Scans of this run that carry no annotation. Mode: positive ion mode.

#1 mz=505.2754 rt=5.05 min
m/z = 105.0685 abundance = 169, m/z = 125.0958 abundance = 96, m/z = 134.0690 abundance = 82, m/z = 166.0756 abundance = 82, m/z = 175.1118 abundance = 81,
m/z = 259.1687 abundance = 81, m/z = 267.1668 abundance = 84, m/z = 289.1429 abundance = 94, m/z = 317.1735 abundance = 1000, m/z = 318.1745 abundance = 267,
m/z = 389.1599 abundance = 109, m/z = 395.4498 abundance = 89, m/z = 445.2588 abundance = 101, m/z = 486.3024 abundance = 102, m/z = 487.2760 abundance = 91,
m/z = 487.3389 abundance = 95, m/z = 503.3264 abundance = 391, m/z = 505.2815 abundance = 175

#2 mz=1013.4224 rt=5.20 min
m/z = 143.0755 abundance = 274, m/z = 179.0904 abundance = 245, m/z = 181.1215 abundance = 211, m/z = 227.1427 abundance = 194, m/z = 233.1129 abundance = 201,
m/z = 267.1218 abundance = 216, m/z = 331.2054 abundance = 319, m/z = 391.2242 abundance = 223, m/z = 451.2460 abundance = 223, m/z = 593.2800 abundance = 196,
m/z = 653.3033 abundance = 223, m/z = 773.3415 abundance = 373, m/z = 833.3630 abundance = 213, m/z = 834.3715 abundance = 272, m/z = 893.3837 abundance = 451,
m/z = 894.3805 abundance = 243, m/z = 953.3971 abundance = 331, m/z = 1013.4283 abundance = 1000

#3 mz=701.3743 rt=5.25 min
m/z = 105.0715 abundance = 175, m/z = 119.0829 abundance = 249, m/z = 123.0794 abundance = 252, m/z = 183.0657 abundance = 175, m/z = 199.1184 abundance = 175,
m/z = 365.1125 abundance = 166, m/z = 385.2343 abundance = 183, m/z = 393.2770 abundance = 172, m/z = 433.2674 abundance = 189, m/z = 477.2882 abundance = 238,
m/z = 503.2792 abundance = 178, m/z = 539.3210 abundance = 424, m/z = 597.9252 abundance = 172, m/z = 679.8102 abundance = 183, m/z = 698.3766 abundance = 324,
m/z = 699.3525 abundance = 218, m/z = 699.4507 abundance = 261, m/z = 701.3643 abundance = 1000

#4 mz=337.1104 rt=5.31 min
m/z = 71.0657 abundance = 466, m/z = 97.0573 abundance = 381, m/z = 105.0352 abundance = 1000, m/z = 142.1730 abundance = 424, m/z = 149.0590 abundance = 754,
m/z = 149.0861 abundance = 508, m/z = 150.0686 abundance = 475, m/z = 160.9928 abundance = 839, m/z = 161.9943 abundance = 653, m/z = 162.9981 abundance = 424,
m/z = 165.0178 abundance = 449, m/z = 179.0023 abundance = 517, m/z = 179.0387 abundance = 390, m/z = 191.0749 abundance = 407, m/z = 197.0025 abundance = 381,
m/z = 222.1544 abundance = 551, m/z = 223.1277 abundance = 475, m/z = 225.1252 abundance = 432

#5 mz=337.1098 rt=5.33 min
m/z = 81.9364 abundance = 66, m/z = 105.0342 abundance = 123, m/z = 105.0715 abundance = 76, m/z = 106.0376 abundance = 73, m/z = 147.0465 abundance = 83,
m/z = 147.9884 abundance = 74, m/z = 150.0764 abundance = 70, m/z = 155.0794 abundance = 70, m/z = 164.9830 abundance = 76, m/z = 187.0205 abundance = 61,
m/z = 197.0120 abundance = 102, m/z = 200.1608 abundance = 72, m/z = 236.2025 abundance = 73, m/z = 246.8014 abundance = 64, m/z = 268.0521 abundance = 72,
m/z = 319.1294 abundance = 66, m/z = 328.0613 abundance = 64, m/z = 337.1064 abundance = 1000

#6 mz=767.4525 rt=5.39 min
m/z = 125.0940 abundance = 123, m/z = 147.1136 abundance = 123, m/z = 154.1222 abundance = 133, m/z = 195.0996 abundance = 144, m/z = 211.0934 abundance = 164,
m/z = 227.1303 abundance = 173, m/z = 265.1422 abundance = 119, m/z = 353.2281 abundance = 375, m/z = 367.2046 abundance = 147, m/z = 437.2101 abundance = 226,
m/z = 579.3414 abundance = 339, m/z = 595.3218 abundance = 122, m/z = 747.4995 abundance = 123, m/z = 751.4500 abundance = 108, m/z = 764.4352 abundance = 159,
m/z = 764.4521 abundance = 112, m/z = 765.4386 abundance = 279, m/z = 767.4508 abundance = 1000

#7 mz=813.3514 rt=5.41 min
m/z = 109.0968 abundance = 245, m/z = 117.0677 abundance = 262, m/z = 157.1013 abundance = 275, m/z = 181.0851 abundance = 289, m/z = 195.1095 abundance = 303,
m/z = 209.1419 abundance = 231, m/z = 251.1927 abundance = 306, m/z = 311.2040 abundance = 439, m/z = 453.2367 abundance = 265, m/z = 483.2470 abundance = 235,
m/z = 573.2592 abundance = 245, m/z = 693.3145 abundance = 241, m/z = 753.3235 abundance = 340, m/z = 754.3207 abundance = 395, m/z = 810.5214 abundance = 292,
m/z = 811.4075 abundance = 269, m/z = 811.4703 abundance = 408, m/z = 813.3499 abundance = 1000

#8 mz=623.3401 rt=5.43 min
m/z = 145.0993 abundance = 278, m/z = 163.0689 abundance = 211, m/z = 163.1146 abundance = 180, m/z = 199.1065 abundance = 194, m/z = 227.1246 abundance = 298,
m/z = 267.1576 abundance = 214, m/z = 328.1943 abundance = 191, m/z = 339.2443 abundance = 228, m/z = 365.1345 abundance = 202, m/z = 379.2121 abundance = 216,
m/z = 435.2294 abundance = 259, m/z = 437.2127 abundance = 379, m/z = 479.2962 abundance = 244, m/z = 557.3417 abundance = 199, m/z = 609.3262 abundance = 205,
m/z = 620.3715 abundance = 239, m/z = 621.3626 abundance = 790, m/z = 623.3398 abundance = 1000

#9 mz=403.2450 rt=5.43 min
m/z = 95.0459 abundance = 131, m/z = 107.8727 abundance = 122, m/z = 117.1193 abundance = 124, m/z = 118.0703 abundance = 136, m/z = 131.0740 abundance = 122,
m/z = 158.0547 abundance = 154, m/z = 161.1422 abundance = 134, m/z = 184.1241 abundance = 127, m/z = 193.0974 abundance = 122, m/z = 198.1005 abundance = 139,
m/z = 199.1486 abundance = 107, m/z = 233.0719 abundance = 117, m/z = 237.1439 abundance = 149, m/z = 245.0636 abundance = 146, m/z = 277.1684 abundance = 109,
m/z = 357.1795 abundance = 117, m/z = 387.2473 abundance = 107, m/z = 403.2467 abundance = 1000

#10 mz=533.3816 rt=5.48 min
m/z = 107.0884 abundance = 84, m/z = 145.1066 abundance = 55, m/z = 191.1105 abundance = 54, m/z = 193.1243 abundance = 54, m/z = 205.1281 abundance = 51,
m/z = 231.1377 abundance = 52, m/z = 267.1620 abundance = 76, m/z = 277.1760 abundance = 76, m/z = 279.1879 abundance = 81, m/z = 316.1586 abundance = 65,
m/z = 317.1791 abundance = 58, m/z = 341.2318 abundance = 56, m/z = 387.2553 abundance = 55, m/z = 391.2059 abundance = 53, m/z = 416.2843 abundance = 80,
m/z = 531.2383 abundance = 54, m/z = 531.3639 abundance = 398, m/z = 533.3793 abundance = 1000

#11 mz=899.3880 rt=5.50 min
m/z = 107.0831 abundance = 197, m/z = 123.0792 abundance = 195, m/z = 145.1037 abundance = 301, m/z = 169.0944 abundance = 208, m/z = 181.1003 abundance = 208,
m/z = 253.1438 abundance = 195, m/z = 255.1311 abundance = 192, m/z = 337.2136 abundance = 449, m/z = 353.1844 abundance = 203, m/z = 397.2333 abundance = 213,
m/z = 437.1954 abundance = 218, m/z = 659.3097 abundance = 281, m/z = 779.3416 abundance = 333, m/z = 839.3609 abundance = 486, m/z = 840.3691 abundance = 301,
m/z = 895.5662 abundance = 195, m/z = 897.5289 abundance = 210, m/z = 899.3825 abundance = 1000

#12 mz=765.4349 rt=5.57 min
m/z = 61.9597 abundance = 92, m/z = 160.1165 abundance = 98, m/z = 173.1384 abundance = 118, m/z = 209.1150 abundance = 107, m/z = 211.0940 abundance = 109,
m/z = 227.1276 abundance = 298, m/z = 236.1347 abundance = 113, m/z = 321.1994 abundance = 100, m/z = 351.2119 abundance = 104, m/z = 376.2139 abundance = 105,
m/z = 405.2373 abundance = 91, m/z = 437.2244 abundance = 187, m/z = 577.3383 abundance = 146, m/z = 579.3519 abundance = 132, m/z = 604.3397 abundance = 91,
m/z = 763.3690 abundance = 91, m/z = 763.4475 abundance = 164, m/z = 765.4384 abundance = 1000

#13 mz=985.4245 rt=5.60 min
m/z = 119.0860 abundance = 247, m/z = 147.1189 abundance = 198, m/z = 169.0909 abundance = 191, m/z = 247.1489 abundance = 215, m/z = 275.1692 abundance = 200,
m/z = 321.2242 abundance = 313, m/z = 327.1854 abundance = 193, m/z = 401.2397 abundance = 215, m/z = 459.2531 abundance = 227, m/z = 467.3172 abundance = 183,
m/z = 548.3533 abundance = 186, m/z = 671.4436 abundance = 323, m/z = 672.4430 abundance = 208, m/z = 806.3629 abundance = 208, m/z = 865.3782 abundance = 220,
m/z = 925.3964 abundance = 575, m/z = 926.3976 abundance = 225, m/z = 985.4301 abundance = 1000

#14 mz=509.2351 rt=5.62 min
m/z = 125.0981 abundance = 115, m/z = 132.0869 abundance = 130, m/z = 152.0383 abundance = 151, m/z = 169.1065 abundance = 166, m/z = 184.0746 abundance = 161,
m/z = 199.1404 abundance = 144, m/z = 212.0986 abundance = 168, m/z = 249.1340 abundance = 128, m/z = 267.1550 abundance = 146, m/z = 273.2200 abundance = 126,
m/z = 287.1532 abundance = 144, m/z = 295.3113 abundance = 305, m/z = 315.1659 abundance = 122, m/z = 365.1918 abundance = 292, m/z = 366.1901 abundance = 223,
m/z = 437.2146 abundance = 327, m/z = 438.2112 abundance = 130, m/z = 509.2379 abundance = 1000

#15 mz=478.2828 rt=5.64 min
m/z = 121.0995 abundance = 97, m/z = 147.0817 abundance = 83, m/z = 159.1192 abundance = 73, m/z = 160.0562 abundance = 72, m/z = 161.0928 abundance = 73,
m/z = 173.1280 abundance = 73, m/z = 201.1604 abundance = 92, m/z = 205.0827 abundance = 74, m/z = 209.1090 abundance = 70, m/z = 211.0834 abundance = 67,
m/z = 267.1614 abundance = 97, m/z = 317.2062 abundance = 74, m/z = 335.2114 abundance = 103, m/z = 403.2157 abundance = 97, m/z = 475.2680 abundance = 84,
m/z = 475.8068 abundance = 93, m/z = 476.2983 abundance = 148, m/z = 478.2833 abundance = 1000

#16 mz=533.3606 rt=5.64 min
m/z = 87.0482 abundance = 115, m/z = 111.0853 abundance = 113, m/z = 153.0853 abundance = 115, m/z = 166.0946 abundance = 115, m/z = 231.2013 abundance = 115,
m/z = 248.1731 abundance = 113, m/z = 249.0898 abundance = 129, m/z = 249.1524 abundance = 211, m/z = 261.1810 abundance = 115, m/z = 263.1676 abundance = 127,
m/z = 267.1645 abundance = 113, m/z = 347.2179 abundance = 149, m/z = 361.2415 abundance = 187, m/z = 423.1932 abundance = 113, m/z = 475.2997 abundance = 131,
m/z = 530.3586 abundance = 266, m/z = 531.2541 abundance = 115, m/z = 531.3645 abundance = 1000

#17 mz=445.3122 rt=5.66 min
m/z = 101.0588 abundance = 83, m/z = 123.1630 abundance = 113, m/z = 125.0949 abundance = 96, m/z = 130.9808 abundance = 87, m/z = 138.1378 abundance = 80,
m/z = 145.1017 abundance = 91, m/z = 161.0902 abundance = 82, m/z = 167.0338 abundance = 87, m/z = 171.0879 abundance = 80, m/z = 174.1288 abundance = 90,
m/z = 175.1563 abundance = 85, m/z = 213.1104 abundance = 85, m/z = 214.1160 abundance = 87, m/z = 223.1473 abundance = 106, m/z = 270.2403 abundance = 88,
m/z = 345.1218 abundance = 85, m/z = 443.2781 abundance = 95, m/z = 445.3115 abundance = 1000

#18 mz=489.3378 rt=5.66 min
m/z = 119.0859 abundance = 138, m/z = 125.0192 abundance = 143, m/z = 147.1232 abundance = 136, m/z = 161.0943 abundance = 198, m/z = 178.1296 abundance = 161,
m/z = 184.0756 abundance = 229, m/z = 191.1798 abundance = 148, m/z = 207.1122 abundance = 201, m/z = 222.1541 abundance = 141, m/z = 235.1395 abundance = 141,
m/z = 261.1037 abundance = 161, m/z = 292.0318 abundance = 141, m/z = 320.1346 abundance = 133, m/z = 333.2564 abundance = 133, m/z = 414.1966 abundance = 133,
m/z = 459.2834 abundance = 138, m/z = 487.3048 abundance = 367, m/z = 489.3356 abundance = 1000

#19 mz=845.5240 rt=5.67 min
m/z = 135.0838 abundance = 91, m/z = 146.0807 abundance = 85, m/z = 153.0845 abundance = 136, m/z = 184.0770 abundance = 105, m/z = 293.1917 abundance = 74,
m/z = 355.1609 abundance = 79, m/z = 379.2128 abundance = 86, m/z = 389.1908 abundance = 76, m/z = 447.2854 abundance = 81, m/z = 463.2602 abundance = 74,
m/z = 486.3528 abundance = 81, m/z = 567.3414 abundance = 75, m/z = 581.2658 abundance = 75, m/z = 605.3961 abundance = 75, m/z = 827.4819 abundance = 82,
m/z = 843.4905 abundance = 206, m/z = 843.5503 abundance = 100, m/z = 845.5215 abundance = 1000

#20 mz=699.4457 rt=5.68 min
m/z = 171.0999 abundance = 35, m/z = 246.1358 abundance = 49, m/z = 255.1087 abundance = 35, m/z = 273.1608 abundance = 37, m/z = 335.1781 abundance = 40,
m/z = 381.1321 abundance = 34, m/z = 401.2392 abundance = 35, m/z = 405.2610 abundance = 35, m/z = 417.2642 abundance = 44, m/z = 442.2347 abundance = 53,
m/z = 475.3207 abundance = 69, m/z = 508.3128 abundance = 48, m/z = 511.3404 abundance = 89, m/z = 681.4373 abundance = 47, m/z = 682.4344 abundance = 45,
m/z = 683.4088 abundance = 34, m/z = 697.4213 abundance = 88, m/z = 699.4427 abundance = 1000

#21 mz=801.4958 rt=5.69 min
m/z = 125.0949 abundance = 126, m/z = 179.1087 abundance = 111, m/z = 203.1054 abundance = 92, m/z = 213.1656 abundance = 129, m/z = 215.0832 abundance = 100,
m/z = 227.1314 abundance = 198, m/z = 239.1080 abundance = 133, m/z = 243.1283 abundance = 127, m/z = 349.2009 abundance = 109, m/z = 449.2504 abundance = 130,
m/z = 492.2692 abundance = 124, m/z = 503.3448 abundance = 132, m/z = 530.2289 abundance = 109, m/z = 543.3942 abundance = 100, m/z = 544.3888 abundance = 146,
m/z = 707.1054 abundance = 99, m/z = 799.5257 abundance = 114, m/z = 801.4957 abundance = 1000

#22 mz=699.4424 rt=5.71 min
m/z = 141.1079 abundance = 38, m/z = 275.2002 abundance = 48, m/z = 355.1505 abundance = 47, m/z = 356.2395 abundance = 38, m/z = 357.1443 abundance = 44,
m/z = 366.1391 abundance = 48, m/z = 369.2349 abundance = 45, m/z = 383.2052 abundance = 54, m/z = 407.2431 abundance = 55, m/z = 429.2403 abundance = 57,
m/z = 511.3463 abundance = 131, m/z = 512.3367 abundance = 46, m/z = 681.4247 abundance = 53, m/z = 682.4900 abundance = 44, m/z = 696.4256 abundance = 56,
m/z = 697.3804 abundance = 43, m/z = 697.4272 abundance = 74, m/z = 699.4404 abundance = 1000

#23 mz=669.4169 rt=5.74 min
m/z = 135.0808 abundance = 170, m/z = 165.1272 abundance = 182, m/z = 219.1354 abundance = 163, m/z = 262.1523 abundance = 110, m/z = 273.2332 abundance = 113,
m/z = 278.0913 abundance = 108, m/z = 281.0656 abundance = 153, m/z = 329.2079 abundance = 308, m/z = 343.1925 abundance = 115, m/z = 365.1360 abundance = 870,
m/z = 366.1340 abundance = 134, m/z = 395.2913 abundance = 112, m/z = 419.2238 abundance = 112, m/z = 457.2513 abundance = 134, m/z = 465.3421 abundance = 113,
m/z = 652.4193 abundance = 132, m/z = 667.3989 abundance = 270, m/z = 669.4205 abundance = 1000

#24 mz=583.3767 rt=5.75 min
m/z = 119.0922 abundance = 150, m/z = 159.0990 abundance = 155, m/z = 233.0644 abundance = 160, m/z = 241.1423 abundance = 201, m/z = 243.2056 abundance = 171,
m/z = 317.2024 abundance = 182, m/z = 319.1781 abundance = 184, m/z = 347.1655 abundance = 243, m/z = 365.1363 abundance = 150, m/z = 399.2253 abundance = 270,
m/z = 424.7077 abundance = 179, m/z = 441.5380 abundance = 158, m/z = 453.2051 abundance = 152, m/z = 484.3200 abundance = 219, m/z = 513.2777 abundance = 201,
m/z = 565.3609 abundance = 184, m/z = 581.3635 abundance = 1000, m/z = 583.3805 abundance = 532

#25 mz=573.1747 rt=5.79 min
m/z = 105.0363 abundance = 57, m/z = 107.0828 abundance = 56, m/z = 135.0822 abundance = 57, m/z = 135.1189 abundance = 56, m/z = 149.0585 abundance = 71,
m/z = 165.0842 abundance = 36, m/z = 171.1047 abundance = 58, m/z = 259.1672 abundance = 52, m/z = 291.1925 abundance = 96, m/z = 307.1900 abundance = 56,
m/z = 371.2442 abundance = 42, m/z = 385.2345 abundance = 120, m/z = 429.2722 abundance = 44, m/z = 451.1388 abundance = 38, m/z = 503.3443 abundance = 43,
m/z = 571.3618 abundance = 57, m/z = 571.3685 abundance = 46, m/z = 573.1774 abundance = 1000

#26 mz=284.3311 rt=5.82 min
m/z = 66.0335 abundance = 95, m/z = 96.0882 abundance = 93, m/z = 105.0680 abundance = 121, m/z = 107.9206 abundance = 146, m/z = 120.0931 abundance = 133,
m/z = 131.0836 abundance = 106, m/z = 140.9878 abundance = 121, m/z = 147.0899 abundance = 136, m/z = 152.0804 abundance = 113, m/z = 158.9816 abundance = 88,
m/z = 162.1338 abundance = 98, m/z = 169.1251 abundance = 128, m/z = 212.0181 abundance = 93, m/z = 226.2518 abundance = 141, m/z = 227.2609 abundance = 103,
m/z = 264.1821 abundance = 116, m/z = 266.1444 abundance = 93, m/z = 284.3301 abundance = 1000

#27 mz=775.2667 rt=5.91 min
m/z = 95.0868 abundance = 34, m/z = 125.1018 abundance = 35, m/z = 184.0723 abundance = 53, m/z = 227.1288 abundance = 34, m/z = 232.2854 abundance = 33,
m/z = 243.0980 abundance = 41, m/z = 291.1965 abundance = 41, m/z = 365.1355 abundance = 1000, m/z = 366.1412 abundance = 252, m/z = 367.1375 abundance = 101,
m/z = 395.2666 abundance = 40, m/z = 435.1927 abundance = 35, m/z = 435.2766 abundance = 143, m/z = 436.2877 abundance = 40, m/z = 437.2574 abundance = 33,
m/z = 437.2944 abundance = 43, m/z = 479.2406 abundance = 33, m/z = 771.4404 abundance = 39

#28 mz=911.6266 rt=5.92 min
m/z = 66.9886 abundance = 129, m/z = 111.0288 abundance = 147, m/z = 189.1294 abundance = 124, m/z = 245.1700 abundance = 136, m/z = 295.2218 abundance = 131,
m/z = 301.1070 abundance = 147, m/z = 343.1526 abundance = 167, m/z = 365.1356 abundance = 362, m/z = 399.2277 abundance = 127, m/z = 529.4334 abundance = 129,
m/z = 539.3165 abundance = 154, m/z = 567.3647 abundance = 177, m/z = 569.3071 abundance = 149, m/z = 571.2886 abundance = 217, m/z = 754.4651 abundance = 134,
m/z = 908.5931 abundance = 167, m/z = 909.5784 abundance = 136, m/z = 911.6262 abundance = 1000

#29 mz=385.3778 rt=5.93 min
m/z = 95.0825 abundance = 49, m/z = 105.0761 abundance = 46, m/z = 107.0854 abundance = 43, m/z = 109.0346 abundance = 38, m/z = 122.1544 abundance = 39,
m/z = 131.0833 abundance = 40, m/z = 201.0476 abundance = 42, m/z = 203.0970 abundance = 42, m/z = 213.8486 abundance = 39, m/z = 214.2588 abundance = 42,
m/z = 227.1824 abundance = 51, m/z = 252.1781 abundance = 41, m/z = 256.0676 abundance = 36, m/z = 263.2967 abundance = 38, m/z = 300.3480 abundance = 47,
m/z = 321.9733 abundance = 39, m/z = 324.3249 abundance = 1000, m/z = 325.3276 abundance = 181

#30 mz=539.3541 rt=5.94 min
m/z = 105.0685 abundance = 169, m/z = 109.1011 abundance = 251, m/z = 119.0900 abundance = 149, m/z = 120.0827 abundance = 154, m/z = 131.0829 abundance = 180,
m/z = 144.1763 abundance = 154, m/z = 163.0817 abundance = 163, m/z = 193.0802 abundance = 157, m/z = 193.1612 abundance = 169, m/z = 205.0542 abundance = 160,
m/z = 211.1015 abundance = 243, m/z = 243.1563 abundance = 183, m/z = 266.1146 abundance = 154, m/z = 323.1733 abundance = 154, m/z = 331.2232 abundance = 157,
m/z = 365.1803 abundance = 154, m/z = 537.3387 abundance = 594, m/z = 539.3531 abundance = 1000

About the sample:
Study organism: Homo sapiens
MS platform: maXis
Preparation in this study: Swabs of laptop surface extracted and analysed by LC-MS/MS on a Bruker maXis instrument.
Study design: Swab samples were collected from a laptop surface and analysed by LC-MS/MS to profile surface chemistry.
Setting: laptop surface
Material: laptop surface swab
Project: laptop v3
